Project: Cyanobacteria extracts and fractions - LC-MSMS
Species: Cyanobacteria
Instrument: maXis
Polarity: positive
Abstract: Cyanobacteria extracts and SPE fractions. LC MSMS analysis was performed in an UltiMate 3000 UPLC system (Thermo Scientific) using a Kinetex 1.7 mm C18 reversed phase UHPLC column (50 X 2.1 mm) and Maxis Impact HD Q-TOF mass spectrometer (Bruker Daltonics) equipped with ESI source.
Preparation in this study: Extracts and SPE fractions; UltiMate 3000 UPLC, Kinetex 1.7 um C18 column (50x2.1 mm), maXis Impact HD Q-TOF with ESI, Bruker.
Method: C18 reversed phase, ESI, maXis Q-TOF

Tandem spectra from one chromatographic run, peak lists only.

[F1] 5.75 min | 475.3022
475.302:100 | 472.295:6 | 472.795:4 | 133.062:2 | 473.297:1 | 472.397:1 | 177.092:1 | 89.029:1 | 473.398:1

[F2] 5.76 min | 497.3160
497.316:100 | 494.307:4 | 494.810:3 | 495.311:1 | 133.061:1 | 89.030:1 | 177.091:1

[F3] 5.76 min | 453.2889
453.288:100 | 450.279:8 | 450.782:7 | 450.217:3 | 133.062:3 | 451.216:2 | 89.030:2 | 451.281:2 | 177.092:2 | 102.040:1 | 450.328:1 | 451.788:1 | 186.094:1 | 124.056:1

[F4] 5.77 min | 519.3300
519.330:100 | 516.322:3 | 516.823:2 | 177.092:1 | 133.061:1 | 517.330:1 | 89.029:1 | 333.179:1 | 124.055:1

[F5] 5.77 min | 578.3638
578.363:100 | 575.355:3 | 575.857:1 | 541.343:1 | 576.358:1 | 133.062:1 | 541.846:1 | 89.031:1

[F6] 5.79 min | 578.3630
578.363:100 | 512.320:6 | 541.342:4 | 512.823:3 | 575.354:3 | 520.303:3 | 541.846:3 | 520.807:1 | 575.854:1 | 542.349:1 | 576.357:1 | 177.091:1 | 89.030:1 | 489.334:1 | 534.340:1 | 513.325:1 | 221.136:1 | 333.179:1 | 133.061:1 | 144.055:1

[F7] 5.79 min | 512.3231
512.321:100 | 509.313:3 | 509.815:3 | 133.062:2 | 89.031:1 | 510.316:1 | 177.092:1

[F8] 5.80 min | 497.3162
497.316:100 | 133.062:6 | 89.031:5 | 494.307:4 | 177.092:3 | 494.809:3 | 333.178:3 | 377.207:2 | 289.150:2 | 495.311:2 | 144.054:1 | 166.069:1 | 221.121:1 | 419.217:1 | 85.071:1 | 421.234:1 | 102.040:1 | 124.055:1 | 385.247:1 | 117.066:1 | 399.262:1 | 375.190:1 | 495.810:1

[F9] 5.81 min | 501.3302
133.062:100 | 498.319:100 | 333.179:94 | 89.031:84 | 177.092:68 | 377.206:54 | 144.054:46 | 289.150:45 | 498.820:37 | 166.069:22 | 375.192:22 | 497.818:21 | 221.122:18 | 399.265:17 | 419.219:17 | 421.234:14 | 385.248:14 | 334.182:13 | 463.245:13 | 499.319:11 | 85.071:11 | 169.174:11 | 378.212:10 | 188.084:10

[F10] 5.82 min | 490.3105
490.308:100 | 487.299:4 | 487.801:3 | 133.062:3 | 89.030:2 | 177.093:1 | 488.303:1

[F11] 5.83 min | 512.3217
512.322:100 | 509.313:3 | 509.816:3 | 133.062:1 | 510.315:1 | 89.030:1 | 177.092:1

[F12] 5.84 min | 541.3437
541.343:100 | 538.334:2 | 538.838:2 | 133.062:1 | 520.305:1 | 177.092:1 | 89.030:1 | 539.339:1 | 85.071:1 | 512.320:1

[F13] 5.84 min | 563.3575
563.357:100 | 560.350:2 | 560.850:1 | 133.062:1 | 561.353:1 | 177.092:1 | 89.030:1

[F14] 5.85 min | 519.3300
519.330:100 | 516.823:2 | 516.322:2 | 133.062:2 | 517.321:2 | 89.031:1 | 177.091:1 | 85.071:1 | 498.290:1

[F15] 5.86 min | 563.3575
563.357:100 | 560.347:2 | 133.061:2 | 560.850:1 | 89.030:1 | 177.092:1 | 561.351:1

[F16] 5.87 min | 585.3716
585.371:100 | 133.061:2 | 582.361:2 | 89.031:1 | 582.865:1 | 177.092:1 | 583.367:1

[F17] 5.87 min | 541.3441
541.344:100 | 538.339:2 | 133.062:2 | 538.833:1 | 89.031:1 | 512.321:1 | 177.092:1 | 539.838:1 | 520.304:1

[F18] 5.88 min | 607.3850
607.385:100 | 604.377:2 | 133.061:2 | 604.878:1 | 89.031:1 | 177.093:1 | 102.041:1 | 144.053:1 | 605.381:1

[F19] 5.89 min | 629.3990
629.398:100 | 133.061:2 | 626.390:2 | 626.892:1 | 177.092:1 | 89.030:1 | 627.396:1 | 166.070:1 | 188.083:1

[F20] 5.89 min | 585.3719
585.371:100 | 133.062:2 | 582.364:2 | 177.092:1 | 89.032:1 | 582.865:1 | 583.368:1 | 558.019:1

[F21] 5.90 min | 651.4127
651.412:100 | 133.062:2 | 648.406:2 | 649.452:2 | 648.900:1 | 585.366:1 | 177.093:1 | 89.031:1 | 166.071:1 | 585.875:1

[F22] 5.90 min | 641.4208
607.385:100 | 641.416:67 | 607.888:64 | 549.356:57 | 221.136:38 | 165.070:33 | 608.388:28 | 157.080:27 | 639.405:22 | 149.074:21 | 133.061:20 | 203.125:20 | 550.358:19 | 209.115:18 | 121.075:17 | 215.126:17 | 223.132:16 | 195.099:15 | 89.030:14 | 151.053:14 | 225.145:14 | 169.080:14 | 185.114:13 | 191.123:13 | 147.059:13 | 211.130:13 | 323.190:12 | 159.094:12 | 207.116:11 | 251.163:11 | 171.096:11 | 173.111:11 | 135.057:10 | 199.130:10 | 197.116:9 | 137.072:9

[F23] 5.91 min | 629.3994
629.398:100 | 133.062:2 | 626.391:1 | 177.093:1 | 626.891:1 | 89.030:1 | 627.392:1

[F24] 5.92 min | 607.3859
607.385:100 | 605.422:3 | 133.062:2 | 604.881:2 | 604.374:2 | 177.093:1 | 241.117:1 | 155.076:1 | 89.032:1

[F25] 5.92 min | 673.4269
673.426:100 | 133.062:2 | 670.418:1 | 177.091:1 | 670.923:1 | 671.434:1 | 89.030:1 | 221.125:1 | 607.384:1 | 155.077:1 | 102.039:1

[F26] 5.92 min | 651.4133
651.412:100 | 133.062:3 | 177.092:2 | 648.409:2 | 649.448:1 | 649.422:1 | 89.031:1 | 102.039:1 | 585.368:1 | 166.070:1 | 124.054:1 | 87.014:1

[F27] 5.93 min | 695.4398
695.439:100 | 133.062:3 | 177.093:1 | 629.396:1 | 89.030:1 | 166.070:1 | 692.436:1 | 692.928:1 | 144.053:1 | 124.055:1 | 693.472:1 | 210.099:1 | 693.444:1 | 221.121:1

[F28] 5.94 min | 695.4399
695.439:100 | 133.062:2 | 177.093:2 | 89.031:1 | 692.432:1 | 221.122:1 | 692.939:1 | 693.461:1 | 166.070:1 | 333.177:1 | 629.891:1 | 155.076:1

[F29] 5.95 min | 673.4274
673.425:100 | 133.062:3 | 177.092:3 | 671.431:2 | 155.076:1 | 89.030:1 | 144.056:1 | 670.414:1 | 333.177:1 | 221.120:1 | 102.042:1 | 124.055:1 | 146.072:1 | 168.084:1 | 166.071:1 | 232.118:1 | 85.071:1 | 87.017:1

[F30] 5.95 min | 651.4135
651.411:100 | 133.063:3 | 177.091:2 | 648.406:2 | 168.087:2 | 649.456:1 | 89.029:1 | 649.397:1 | 460.863:1 | 155.077:1 | 85.073:1 | 583.288:1 | 610.315:1 | 613.302:1 | 188.082:1 | 648.469:1 | 327.196:1 | 387.081:1 | 648.883:1 | 155.052:1 | 593.357:1 | 184.053:1 | 339.188:1 | 594.306:1 | 579.901:1

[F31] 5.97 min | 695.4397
695.439:100 | 693.479:3 | 166.068:2 | 133.060:2 | 89.032:2 | 692.926:2 | 177.093:2 | 188.086:1 | 692.421:1 | 564.352:1 | 221.122:1 | 629.895:1 | 144.055:1 | 658.915:1 | 85.070:1 | 467.912:1 | 155.078:1 | 175.079:1 | 632.067:1 | 99.089:1 | 659.415:1 | 552.303:1

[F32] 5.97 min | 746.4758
746.474:100 | 133.063:2 | 743.471:2 | 177.092:2 | 743.980:2 | 168.081:1 | 717.443:1 | 85.070:1 | 680.435:1 | 89.031:1 | 744.456:1 | 199.186:1 | 150.069:1 | 199.108:1 | 744.967:1 | 221.119:1

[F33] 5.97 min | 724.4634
724.461:100 | 133.061:2 | 721.958:2 | 695.449:1 | 722.482:1 | 85.071:1 | 177.091:1 | 140.083:1 | 199.187:1 | 141.140:1

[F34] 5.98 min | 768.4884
768.487:100 | 133.062:2 | 766.500:2 | 702.447:2 | 765.483:1 | 765.988:1 | 199.185:1 | 702.950:1 | 177.092:1 | 257.236:1 | 89.031:1 | 221.124:1 | 765.368:1 | 175.075:1 | 141.139:1 | 703.440:1 | 155.076:1 | 739.463:1 | 334.169:1

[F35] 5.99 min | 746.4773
746.475:100 | 133.061:2 | 177.092:1 | 743.974:1 | 743.467:1 | 85.072:1 | 199.186:1 | 89.030:1 | 131.047:1 | 175.077:1 | 744.496:1 | 257.235:1

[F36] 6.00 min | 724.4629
724.461:100 | 133.061:2 | 177.093:2 | 721.954:1 | 721.452:1 | 199.187:1 | 89.030:1 | 722.461:1 | 85.071:1 | 140.083:1 | 257.232:1 | 331.189:1 | 87.013:1

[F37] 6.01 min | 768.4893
768.488:100 | 133.062:2 | 766.501:1 | 765.990:1 | 199.188:1 | 85.072:1 | 89.029:1 | 257.234:1 | 105.041:1 | 140.083:1 | 765.480:1 | 702.441:1 | 703.452:1

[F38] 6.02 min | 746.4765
746.474:100 | 133.062:3 | 85.072:2 | 177.091:1 | 743.987:1 | 144.055:1 | 89.030:1 | 743.453:1 | 744.471:1 | 226.933:1 | 743.496:1

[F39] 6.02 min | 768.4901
768.487:100 | 133.062:2 | 765.984:1 | 732.399:1 | 166.069:1 | 702.949:1 | 765.504:1 | 89.031:1 | 131.044:1 | 85.071:1 | 140.083:1 | 177.095:1 | 71.053:1 | 264.188:1 | 200.189:1 | 281.162:1 | 622.038:1 | 766.347:1

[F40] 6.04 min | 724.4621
724.463:100 | 177.094:3 | 721.440:3 | 722.481:2 | 133.060:2 | 505.992:2 | 83.056:2 | 85.071:2 | 622.017:1 | 382.847:1 | 454.847:1 | 683.473:1 | 117.063:1
